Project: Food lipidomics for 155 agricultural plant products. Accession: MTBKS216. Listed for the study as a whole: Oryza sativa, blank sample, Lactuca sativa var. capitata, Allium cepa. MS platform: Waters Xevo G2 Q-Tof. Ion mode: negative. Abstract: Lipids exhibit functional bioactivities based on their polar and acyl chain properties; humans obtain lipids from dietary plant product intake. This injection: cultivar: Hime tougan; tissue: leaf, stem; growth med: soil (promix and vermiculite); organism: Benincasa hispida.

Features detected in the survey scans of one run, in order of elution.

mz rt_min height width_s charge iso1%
672.490 11.07 3.7e2 2 - -
734.472 11.07 2.4e2 2 - -
694.450 11.07 4.0e2 1 - -
951.526 11.07 2.8e2 2 - -
195.809 11.08 4.3e2 4 - -
243.951 11.08 3.5e2 3 - -
148.053 11.08 3.1e2 2 - -
137.031 11.08 2.3e2 2 - -
106.037 11.08 2.0e2 2 - -
696.474 11.09 2.9e2 1 - -
219.839 11.09 4.6e2 2 - -
142.883 11.09 3.3e2 3 - -
144.881 11.09 2.8e2 3 - -
195.812 11.10 4.4e2 2 - -
732.449 11.10 3.5e2 2 - -
127.052 11.10 3.0e2 2 - -
134.033 11.10 2.3e2 6 - -
324.720 11.11 2.4e2 2 - -
669.449 11.12 7.7e2 4 - -
952.521 11.12 4.0e2 2 - -
148.050 11.12 2.4e2 1 - -
107.025 11.12 2.6e2 1 - -
670.451 11.13 3.9e2 6 - -
182.838 11.13 2.0e2 2 - -
180.862 11.13 1.9e2 1 - -
197.809 11.14 5.2e2 8 - -
142.884 11.14 3.2e2 4 - -
322.722 11.14 2.4e2 2 - -
672.469 11.15 4.2e2 2 - -
123.052 11.15 3.2e2 1 - -
146.878 11.16 1.9e2 1 - -
952.540 11.16 2.7e2 4 - -
144.885 11.17 2.8e2 2 - -
136.055 11.17 2.6e2 1 - -
221.850 11.17 2.4e2 2 - -
691.432 11.17 5.1e2 2 - -
146.967 11.17 4.0e2 3 - -
696.474 11.17 2.4e2 2 - -
243.883 11.17 2.0e2 2 - -
257.819 11.18 2.2e2 5 - -
134.036 11.18 2.0e2 3 - -
219.846 11.19 3.8e2 6 - -
756.448 11.19 3.2e2 3 - -
123.056 11.19 2.2e2 2 - -
299.201 11.20 7.6e2 4 - -
697.474 11.21 3.7e2 2 - -
146.970 11.21 3.0e2 2 - -
758.467 11.21 3.5e2 2 - -
195.812 11.22 5.9e2 6 - -
197.807 11.22 7.2e2 7 - -
673.472 11.22 2.2e2 3 - -
123.060 11.23 4.0e2 3 - -
137.035 11.23 2.4e2 3 - -
669.452 11.23 7.4e2 9 - -
142.881 11.23 3.1e2 3 - -
221.840 11.23 2.2e2 3 - -
951.506 11.25 5.7e2 4 - -
952.522 11.25 4.7e2 5 - -
693.454 11.26 7.0e2 8 - -
139.008 11.26 2.9e2 1 - -
106.041 11.26 2.9e2 12 - -
732.449 11.26 2.8e2 2 - -
320.714 11.26 2.9e2 5 - -
142.885 11.26 2.8e2 3 - -
695.467 11.26 4.4e2 7 - -
124.052 11.27 2.3e2 2 - -
134.037 11.27 2.0e2 2 - -
951.523 11.28 5.5e2 4 - -
954.528 11.28 5.4e2 1 - -
187.942 11.28 2.7e2 7 - -
940.535 11.28 2.5e2 1 - -
697.478 11.28 2.1e2 1 - -
670.458 11.28 4.0e2 4 - -
756.450 11.29 2.9e2 5 - -
344.186 11.29 2.2e2 1 - -
318.721 11.30 3.5e2 2 - -
732.451 11.30 2.6e2 2 - -
123.056 11.30 2.5e2 2 - -
695.472 11.30 4.3e2 2 - -
939.542 11.31 2.3e2 2 - -
937.530 11.32 5.4e2 2 - -
195.812 11.32 4.5e2 8 - -
127.052 11.32 2.2e2 2 - -
121.043 11.32 1.9e2 2 - -
144.883 11.32 4.6e2 3 - -
673.486 11.32 3.9e2 2 - -
754.440 11.32 1.9e2 1 - -
696.479 11.32 2.8e2 3 - -
669.448 11.33 7.6e2 2 1 55
146.964 11.33 4.5e2 4 - -
139.003 11.33 2.4e2 2 - -
324.719 11.33 3.1e2 2 - -
694.448 11.33 2.8e2 1 - -
142.883 11.33 2.7e2 3 - -
180.843 11.34 7.3e2 2 - -
197.810 11.34 7.3e2 10 - -
691.441 11.34 2.8e2 3 - -
697.488 11.34 2.5e2 1 - -
243.901 11.34 2.1e2 2 - -
322.718 11.34 4.4e2 2 - -
